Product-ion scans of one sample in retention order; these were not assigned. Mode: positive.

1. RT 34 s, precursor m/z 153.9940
strong (> 30 %): 78.9944	97.0079 | medium (10–30 %): 88.9799	88.9927	90.9485	100.9452	102.0109	104.9981	108.9900	118.0182	119.0148	124.0102	139.0020 | weak (≤ 10 %): 79.0218	87.9079	106.9899	108.9586	109.9941	120.9398	122.9710	123.0116	125.9571

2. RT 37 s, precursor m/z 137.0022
strong (> 30 %): 86.9918	95.0089	95.9980 | medium (10–30 %): 77.9864	86.0024	104.0144	116.0026 | weak (≤ 10 %): 76.9999	78.9876	87.9941	95.1055	97.9946	100.0086	100.9816	101.1019	101.9916	105.0034	108.0104	118.9519	120.0031	125.0133	126.0083

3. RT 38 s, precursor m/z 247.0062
strong (> 30 %): 143.0115	143.9841	153.8945	159.0074	168.9915	186.9293	187.0026 | medium (10–30 %): 97.0082	125.0006	125.9757	140.9973	168.9193	171.9063 | weak (≤ 10 %): 90.9039	108.9138	109.9762	142.9801	160.0123	171.9778	185.0106	189.9130	204.9415

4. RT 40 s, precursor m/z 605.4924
strong (> 30 %): 152.9484	170.9576	545.4861 | medium (10–30 %): 155.9369	188.9696	489.4831	545.9911	565.9646	566.4885	575.4900 | weak (≤ 10 %): 137.9222	150.9513	168.9634	172.9545	173.9431	247.9344	265.9394	320.9161	321.9349	453.9479	536.4885	566.9772

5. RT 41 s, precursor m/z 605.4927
strong (> 30 %): 152.9480	170.9580	545.4899 | medium (10–30 %): 137.9240	155.9357	188.9692	247.9301	536.4940	545.9869	575.4871	575.9909 | weak (≤ 10 %): 150.9549	168.9628	173.9452	299.9353	321.9304	527.4736	527.6030	544.4975	546.4877	565.9626	566.4859

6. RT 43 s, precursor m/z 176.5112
strong (> 30 %): 86.0026	95.0090	104.0144	116.0059 | medium (10–30 %): 96.0013	125.0114	146.0084 | weak (≤ 10 %): 76.9964	77.9869	86.9935	97.0014	105.0125	107.0006	116.9992	118.0002

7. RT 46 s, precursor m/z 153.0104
strong (> 30 %): 78.9947	97.0085	123.0082	140.9799 | medium (10–30 %): 90.9805	101.0134	109.0110	118.0176	139.0006	141.9926	142.9947 | weak (≤ 10 %): 70.9585	79.0239	88.9465	88.9780	89.9042	90.9467	104.9932	106.9817	110.0196	117.9157	141.0140

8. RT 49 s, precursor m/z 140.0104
strong (> 30 %): 78.9959	97.0080	99.0068	125.9697 | medium (10–30 %): 80.9988	88.9923	97.9927	101.9921	104.9596	107.9631	110.0108	117.0115	119.0186	124.9635	131.9953 | weak (≤ 10 %): 80.9795	81.0163	93.9854	101.0114	123.9644

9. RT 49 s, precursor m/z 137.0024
strong (> 30 %): 86.0017	86.9912	95.0094	95.9984	104.0149 | medium (10–30 %): 77.9894	97.0064	109.9879	116.0092 | weak (≤ 10 %): 78.9961	79.0192	87.9274	87.9853	94.9674	95.9762	96.0258	106.0137	107.0002	107.9839	111.0047	118.9934	120.9600

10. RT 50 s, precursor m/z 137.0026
strong (> 30 %): 86.9927	95.0091	95.9990	104.0146 | medium (10–30 %): 86.0031	87.9266	97.0042	116.0073	125.0121 | weak (≤ 10 %): 74.9714	76.9979	77.9876	78.9900	79.0525	87.1180	99.0062	100.0024	102.9529	105.0098	107.9901	116.9924	118.0042

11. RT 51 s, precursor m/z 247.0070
strong (> 30 %): 143.0138	159.0090	168.9921	171.9051	186.9288	187.0027 | medium (10–30 %): 125.0018	140.9967	143.9839	153.8932	168.9167	189.9130 | weak (≤ 10 %): 90.9049	108.9140	109.9754	125.9734	126.9216	157.0126	161.9940	171.9776	185.0099	247.0105

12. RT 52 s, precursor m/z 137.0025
strong (> 30 %): 77.9867	86.0035	86.9915	95.0085	95.9982	104.0137 | medium (10–30 %): 76.9971	87.9286	87.9972	97.0072	116.0037	125.0118 | weak (≤ 10 %): 79.0201	87.0490	87.9159	88.9967	93.9017	95.0392	99.0074	102.9533	105.0085	107.0518

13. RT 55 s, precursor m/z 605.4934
strong (> 30 %): 152.9476	170.9576	545.4866 | medium (10–30 %): 155.9340	171.9591	188.9673	247.9363	536.4903	545.9923	566.4921	575.4991 | weak (≤ 10 %): 150.9564	172.9509	175.9960	190.9686	321.9331	433.9360	527.4768	544.4979	546.4924	565.9634	575.9867

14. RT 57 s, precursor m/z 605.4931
strong (> 30 %): 152.9486	170.9584	545.4896 | medium (10–30 %): 155.9355	188.9682	250.9151	321.9260	545.9898	546.4836 | weak (≤ 10 %): 153.0115	168.9621	171.9623	173.9463	247.9309	266.9221	527.9797	536.4813	544.4863	565.9613	566.4812	566.9402	575.4954

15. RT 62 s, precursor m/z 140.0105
strong (> 30 %): 97.0074	99.0027 | medium (10–30 %): 76.9593	78.9958	80.9912	94.9535	96.0081	105.0029	117.0152	119.0163	123.0078	124.9622 | weak (≤ 10 %): 90.9747	104.9606	105.9663	123.9965	125.0000	126.9808	127.9553

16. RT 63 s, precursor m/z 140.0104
strong (> 30 %): 78.9955	97.0083	99.0038 | medium (10–30 %): 80.9780	88.9943	97.9946	108.9675	108.9983	109.9752	110.0116	122.9751 | weak (≤ 10 %): 90.9889	93.9831	101.9895	115.0144	123.9792	124.9456	125.9746	127.9530	132.0031	135.0264

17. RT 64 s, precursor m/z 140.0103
strong (> 30 %): 78.9962	97.0087	99.0045 | medium (10–30 %): 78.9602	80.9892	85.9717	88.9788	93.9820	95.9791	101.9901	113.0164	118.0179	124.9588	124.9747	125.0016	126.9802 | weak (≤ 10 %): 90.9853	91.0043	104.9575	110.0110	125.9757	127.9496

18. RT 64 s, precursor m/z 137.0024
strong (> 30 %): 86.9917	95.0093	95.9984 | medium (10–30 %): 77.9877	86.0029	87.9316	103.9982	104.0141	116.0057 | weak (≤ 10 %): 76.9982	79.0178	87.9990	89.9804	91.9860	93.0200	95.9764	97.0063	105.9375	116.9975	120.9653	125.0098	134.9208

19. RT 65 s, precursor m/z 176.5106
strong (> 30 %): 86.0026	95.0089	104.0145	116.0060 | medium (10–30 %): 86.9924	96.0003	125.0114	146.0080 | weak (≤ 10 %): 76.9963	77.9865	97.0027	105.0132	107.0018	108.9957	117.0040	118.0020

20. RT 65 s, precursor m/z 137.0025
strong (> 30 %): 86.0031	86.9919	95.0102	95.9981	104.0132 | medium (10–30 %): 77.9856	87.9937	97.0027	116.0051 | weak (≤ 10 %): 69.9986	72.9850	78.9777	78.9988	79.0196	81.0150	86.9647	87.9001	94.9795	99.0071	105.0031	116.9931	125.0060

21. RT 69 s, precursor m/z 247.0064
strong (> 30 %): 143.0126	143.9844	159.0078	186.9290	187.0027 | medium (10–30 %): 90.9030	125.0022	140.9971	153.8938	168.9176	168.9913	171.9057 | weak (≤ 10 %): 79.0229	80.9256	92.9018	97.0094	99.0041	109.9804	172.9088	177.0207	185.0126	189.9145

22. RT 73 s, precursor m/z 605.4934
strong (> 30 %): 152.9466	170.9583	545.4868	545.9876 | medium (10–30 %): 137.9221	155.9351	171.9577	175.9887	188.9668	319.9259	321.9301	433.9466	536.4764	546.4843	565.9659	575.4912 | weak (≤ 10 %): 150.9530	173.9462	299.9230	419.9954	453.9481	566.4922

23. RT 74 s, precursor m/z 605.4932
strong (> 30 %): 152.9490	170.9582	545.4913 | medium (10–30 %): 155.9370	247.9360	545.9566	545.9873	566.4867 | weak (≤ 10 %): 123.9904	137.9223	150.9532	168.9605	173.9430	185.9512	188.9694	341.9287	433.9468	453.9498	544.4916	546.5003	555.4941	575.4909

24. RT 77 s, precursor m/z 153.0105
strong (> 30 %): 78.9964	97.0079	141.0163 | medium (10–30 %): 104.9951	108.9908	109.0095	110.0216	122.9681	123.0094	132.0160	139.0013	140.9771 | weak (≤ 10 %): 79.0183	90.9779	100.9434	101.0161	105.9185	105.9962	110.9571	114.0085	115.0175	138.9639

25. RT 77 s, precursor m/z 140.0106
strong (> 30 %): 78.9958	90.9854	97.0057	98.0063	99.0031 | medium (10–30 %): 76.9625	80.9887	88.9952	96.9783	101.0072	110.0099	110.9753	118.0183	124.9664	125.9726	140.0075 | weak (≤ 10 %): 126.9673	128.9957

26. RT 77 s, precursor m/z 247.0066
strong (> 30 %): 159.0071	171.9049	186.9282	187.0025 | medium (10–30 %): 125.0015	140.9960	143.0122	143.9833	153.8956	168.9183	168.9911 | weak (≤ 10 %): 90.9027	99.0035	108.9130	126.9206	144.0171	157.0108	160.0122	171.9768	185.0092	189.9136	204.9400

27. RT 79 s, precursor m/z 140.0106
strong (> 30 %): 97.0072	99.0023 | medium (10–30 %): 88.9928	101.9911	108.9869	117.0114	119.0143	120.9930	124.9612	125.9694 | weak (≤ 10 %): 78.9975	104.9594	106.9573	110.0095	115.0149

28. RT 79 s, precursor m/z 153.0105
strong (> 30 %): 78.9963	97.0067 | medium (10–30 %): 90.9797	101.0139	104.9932	108.9913	109.0096	110.0216	118.0169	123.0054	140.9805	141.0170	141.9875 | weak (≤ 10 %): 88.9948	105.9619	106.9727	108.9567	119.0189	123.9753	124.9795	126.9925	150.9637

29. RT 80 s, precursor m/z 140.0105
strong (> 30 %): 97.0068 | medium (10–30 %): 70.9847	79.0005	80.9777	88.9897	99.0041	104.9594	106.9932	110.0600	114.9807	117.0144	120.0206	124.9713	125.0045	127.0004	127.9515	131.9964 | weak (≤ 10 %): 122.9734

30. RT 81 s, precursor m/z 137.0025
strong (> 30 %): 86.9927	95.0091	95.9993	104.0110 | medium (10–30 %): 77.9869	86.0049	87.9951	97.0052	99.0086	116.0056 | weak (≤ 10 %): 72.9353	76.9974	78.9866	81.9264	86.9673	87.9285	88.9374	90.0073	90.9559	100.9909	103.9872	116.9707

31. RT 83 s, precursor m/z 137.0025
strong (> 30 %): 77.9872	86.0023	86.9921	95.0076	95.9993	104.0147 | medium (10–30 %): 116.0085 | weak (≤ 10 %): 72.9404	76.9987	78.0132	78.9967	79.0201	90.0014	96.1023	96.9969	99.0061	100.9741	102.9528	104.9948	113.0142	118.9510	125.0138

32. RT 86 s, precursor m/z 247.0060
strong (> 30 %): 143.0122	143.9840	159.0069	168.9926	171.9041	186.9287	187.0017 | medium (10–30 %): 90.9044	108.9145	125.0014	125.9734	140.9982	153.8934 | weak (≤ 10 %): 109.9781	135.9323	153.9476	155.9010	157.0128	168.9179	177.0253	189.9134	204.9380

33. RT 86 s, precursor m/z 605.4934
strong (> 30 %): 152.9476	170.9578	545.4908 | medium (10–30 %): 155.9351	188.9678	319.9390	536.4813	545.9847	566.4887 | weak (≤ 10 %): 150.9517	168.9629	247.9341	324.8303	341.9381	359.0757	368.9108	429.9323	525.9338	526.4932	546.4892	555.4894	575.4838

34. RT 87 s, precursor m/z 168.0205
strong (> 30 %): 100.0012	101.0051	101.9983	108.0166	109.0060	111.0049	138.0208 | medium (10–30 %): 102.9695	103.0007	110.0034	112.0053	152.0000	152.9668 | weak (≤ 10 %): 74.9519	99.0130	108.9588	118.0136	123.9979	134.9551	137.0121	150.9481	152.9362

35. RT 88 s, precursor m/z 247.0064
strong (> 30 %): 125.0022	143.0131	143.9845	159.0075	168.9182	168.9925	171.9047	186.9285	187.0021 | medium (10–30 %): 99.0031	140.9966	153.8936 | weak (≤ 10 %): 90.9099	123.0054	127.9930	143.0585	153.9700	156.0064	172.2012	186.9628	190.9122	204.9373

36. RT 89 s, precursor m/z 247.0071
strong (> 30 %): 143.0135	143.9842	159.0088	186.9296	187.0036 | medium (10–30 %): 125.0032	153.8922	168.9170	168.9905	171.9051 | weak (≤ 10 %): 79.0238	89.0865	90.9027	97.0085	105.0404	108.9164	125.9738	126.9230	140.9933	157.0175	189.9162	204.9387

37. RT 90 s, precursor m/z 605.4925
strong (> 30 %): 152.9468	170.9583	545.4887	545.9825 | medium (10–30 %): 137.9246	150.9548	155.9361	168.9635	173.9428	188.9685	575.4854 | weak (≤ 10 %): 95.0123	171.9521	175.9900	247.9352	250.9126	265.9484	453.9383	536.3500	537.4976	541.2881	565.9797

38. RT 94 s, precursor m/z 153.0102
strong (> 30 %): 78.9947	97.0075	123.0065	140.9790	141.0165 | medium (10–30 %): 88.9917	96.9825	101.0145	104.9938	106.9910	110.0192	118.0170	139.0028 | weak (≤ 10 %): 81.0137	90.9587	102.9793	105.9663	109.0105	111.0242	124.9837	126.9989	141.9795

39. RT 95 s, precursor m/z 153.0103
strong (> 30 %): 97.0071 | medium (10–30 %): 78.9952	101.0156	104.9956	110.0190	115.0174	123.0076	138.9999	140.9799	141.0186	141.9864 | weak (≤ 10 %): 85.8745	88.9950	90.9435	104.9580	106.9745	108.9889	109.0099	118.0169	120.9882	122.9683	124.9880

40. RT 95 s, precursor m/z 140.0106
strong (> 30 %): 78.9963	97.0064	99.0029	124.9663 | medium (10–30 %): 78.9570	80.9878	82.9972	89.9945	101.0089	101.9935	104.9577	108.9900	110.0115	110.9890	111.9738	122.9787	124.9855	125.9590 | weak (≤ 10 %): 111.9568	117.0095	120.9893	122.0209

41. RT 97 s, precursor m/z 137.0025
strong (> 30 %): 86.9927	95.0089	95.9991 | medium (10–30 %): 77.9864	86.0033	97.0038	104.0135 | weak (≤ 10 %): 74.0115	75.0409	76.9983	78.0183	78.9926	80.0105	87.9958	95.9745	100.9487	105.0083	107.0200	108.0128	116.0034	118.9462	119.0187

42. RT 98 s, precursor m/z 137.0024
strong (> 30 %): 86.0014	86.9915	95.0092	95.9993	104.0160 | medium (10–30 %): 77.9860	87.9964	102.9548	116.0073 | weak (≤ 10 %): 69.9874	74.0126	76.9965	83.0147	87.9276	88.9662	89.1171	94.9612	95.0649	96.9958	97.0104	120.9830	125.0085

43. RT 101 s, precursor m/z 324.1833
strong (> 30 %): 186.9291	324.1811 | medium (10–30 %): 168.9167	171.9059	246.9323 | weak (≤ 10 %): 94.0784	100.9434	121.0630	129.0665	140.9943	145.0678	153.8918	159.0025	161.0975	166.9223	168.9911	171.1167	186.9010	186.9965	204.9382	204.9697	219.1077

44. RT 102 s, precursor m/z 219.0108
strong (> 30 %): 159.0076 | medium (10–30 %): 140.9987	143.9831	158.9532	200.9982 | weak (≤ 10 %): 78.9965	79.0179	97.0058	99.0041	118.9973	121.9936	122.9931	125.9720	127.9671	133.8951	141.9875	142.9777	145.9748	152.9704	155.9692	168.9250	176.9788

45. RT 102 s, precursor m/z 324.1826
strong (> 30 %): 171.9042	186.9271	324.1805 | medium (10–30 %): 143.0130	168.9190	171.9781	186.9967	189.9164	246.9300	247.0063 | weak (≤ 10 %): 84.0800	95.0084	109.0697	125.0032	152.8956	153.8937	159.0062	170.9613	204.9493	245.9956	263.9916	320.8761

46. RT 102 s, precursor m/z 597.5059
strong (> 30 %): 519.4964	528.4948 | medium (10–30 %): 451.4912	498.4949	528.9934	537.4968	565.9686	566.9820 | weak (≤ 10 %): 95.0095	172.9980	247.9294	263.9442	319.9359	321.9250	424.4578	507.4726	519.4575	519.9260	519.9908	520.4896	537.9995	545.9987

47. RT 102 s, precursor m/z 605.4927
strong (> 30 %): 152.9480	170.9585	545.4868 | medium (10–30 %): 150.9520	168.9632	188.9668	545.9863	565.9620	566.4827	575.4847 | weak (≤ 10 %): 137.9243	152.9147	155.0021	172.9504	173.9435	175.9950	245.9357	453.9425	454.9243	536.4813	546.4980	576.4767

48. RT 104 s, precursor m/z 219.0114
strong (> 30 %): 159.0078 | medium (10–30 %): 140.9979	143.9825	219.0079 | weak (≤ 10 %): 79.0258	90.9885	97.0134	98.0014	99.0031	101.0063	122.9888	125.9744	134.9571	139.9600	144.9527	147.9725	152.9640	161.0029	168.9495	200.9978

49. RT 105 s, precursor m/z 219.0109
strong (> 30 %): 143.9832	159.0078 | medium (10–30 %): 80.9924	140.9962	158.9536	219.0098 | weak (≤ 10 %): 97.0103	99.0047	108.0143	111.0149	122.9812	125.9669	126.9969	134.9561	141.0239	142.9822	143.9377	145.9736	161.0091	161.9897	195.9487	201.0018

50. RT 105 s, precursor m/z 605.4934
strong (> 30 %): 170.9580	545.4871 | medium (10–30 %): 152.9458	155.9324	188.9698	566.4915	575.4882 | weak (≤ 10 %): 137.9220	150.9488	154.9437	173.9442	245.9403	339.9342	433.9380	489.5028	500.9986	536.4892	544.4962	545.9905	565.9649	566.9914	575.9775

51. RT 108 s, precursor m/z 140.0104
strong (> 30 %): 97.0074	99.0047	124.9640 | medium (10–30 %): 78.9952	84.9670	101.9793	110.0106	117.0108	118.9932	119.0138	123.9753	125.9816 | weak (≤ 10 %): 108.9803	123.0228

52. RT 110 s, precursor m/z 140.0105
strong (> 30 %): 78.9959	96.9947	97.0106	99.0030 | medium (10–30 %): 76.9632	88.9911	95.9958	101.9846	117.0145	124.9637 | weak (≤ 10 %): 96.9705	97.9891	98.9816	101.0038	106.9534	108.9721	109.0124	110.0076	122.9593	125.0018	126.0096	129.9553

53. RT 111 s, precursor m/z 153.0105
strong (> 30 %): 78.9959	97.0080 | medium (10–30 %): 101.0131	110.0186	118.0169	123.0058	141.0159 | weak (≤ 10 %): 88.9883	90.9487	104.9771	104.9943	108.9607	109.0152	114.0042	122.0048	122.9734	125.0035	127.8452	132.0600	139.0031	140.9767	150.9587

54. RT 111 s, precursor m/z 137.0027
strong (> 30 %): 86.0032	86.9924	95.0090	95.9990	104.0144 | medium (10–30 %): 97.0061	116.0063 | weak (≤ 10 %): 77.9766	77.9874	78.0017	79.0175	85.9499	86.0435	86.9681	87.9956	89.9981	99.0044	103.9939	104.9973	108.9950	115.0188	125.0100

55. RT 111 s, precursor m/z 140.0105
strong (> 30 %): 80.9926	97.0075	99.0042 | medium (10–30 %): 90.9884	106.9590	108.9945	109.9780	110.0083	117.0135	118.0152	125.0022	125.9823 | weak (≤ 10 %): 78.9538	78.9925	79.0498	88.0161	88.9940	101.0062	104.9569	116.9855	124.9669	129.9981

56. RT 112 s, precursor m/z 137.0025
strong (> 30 %): 86.9909	95.0084	95.9976	104.0149 | medium (10–30 %): 77.9849	86.0035	99.0044 | weak (≤ 10 %): 75.9552	78.0140	78.9879	79.0215	85.9837	87.9286	87.9983	96.9973	102.9505	103.9932	105.0046	107.0008	109.9874	116.0081	116.9957

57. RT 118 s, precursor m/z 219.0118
strong (> 30 %): 143.9847	159.0080 | medium (10–30 %): 140.9973	219.0133 | weak (≤ 10 %): 91.0521	97.0055	99.0036	100.0017	106.9658	110.9863	125.9788	141.0735	141.9839	144.9739	148.9352	151.1497	158.9511	168.9501	189.0692	200.9987

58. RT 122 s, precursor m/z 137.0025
strong (> 30 %): 77.9872	86.9918	95.0092	95.9988 | medium (10–30 %): 86.0011	104.0130	116.0073	125.0122 | weak (≤ 10 %): 74.0139	76.9986	77.9715	78.9860	87.9251	90.0020	95.0523	97.0062	98.0935	99.0041	102.9482	108.0097	108.1305	124.9899

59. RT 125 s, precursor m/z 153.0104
strong (> 30 %): 78.9959	97.0070	123.0081 | medium (10–30 %): 79.0220	90.9788	101.0139	122.9664	140.9800	141.0180	141.9867 | weak (≤ 10 %): 72.9227	74.9332	78.9734	88.9844	92.9980	94.9719	104.9918	110.0184	118.0176	123.9799	126.9974	139.0040

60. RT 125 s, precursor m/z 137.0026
strong (> 30 %): 86.0012	86.9922	95.0088	95.9991 | medium (10–30 %): 77.9873	97.0039	104.0144 | weak (≤ 10 %): 70.9792	71.9271	77.0018	78.9900	80.0121	85.9443	87.9323	87.9948	89.1096	90.9987	102.9370	102.9976	108.0122	116.0113	129.0055

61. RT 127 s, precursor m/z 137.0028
strong (> 30 %): 86.9920	95.0092	95.9981	104.0143 | medium (10–30 %): 77.9874	86.0018	87.9296	116.0047 | weak (≤ 10 %): 74.9269	78.0550	78.9936	80.0135	97.0023	99.0077	102.9513	103.9924	105.0118	107.9885	116.9961	118.9476	120.9656	125.0123

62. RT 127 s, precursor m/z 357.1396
strong (> 30 %): 79.0197	159.0092 | medium (10–30 %): 121.0642	137.0029	141.0685	145.1026	155.0877	157.0130	159.1210	169.0977	175.0335	179.0836	182.9986	201.0207	221.0209	222.0497	236.9914	239.0338	256.9716	258.9272	296.9642	317.0658

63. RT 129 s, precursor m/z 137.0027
strong (> 30 %): 77.9860	86.0022	86.9920	95.0087	95.9981	104.0137 | medium (10–30 %): 76.9968	78.9920	87.9942	96.9997	116.0079	125.0100 | weak (≤ 10 %): 69.9390	78.9273	87.9268	94.9664	99.0032	99.0393	102.9514	118.9484	120.9674	129.0088

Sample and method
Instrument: Maxis II HD Bruker q-TOF
Sample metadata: run type: standard
Data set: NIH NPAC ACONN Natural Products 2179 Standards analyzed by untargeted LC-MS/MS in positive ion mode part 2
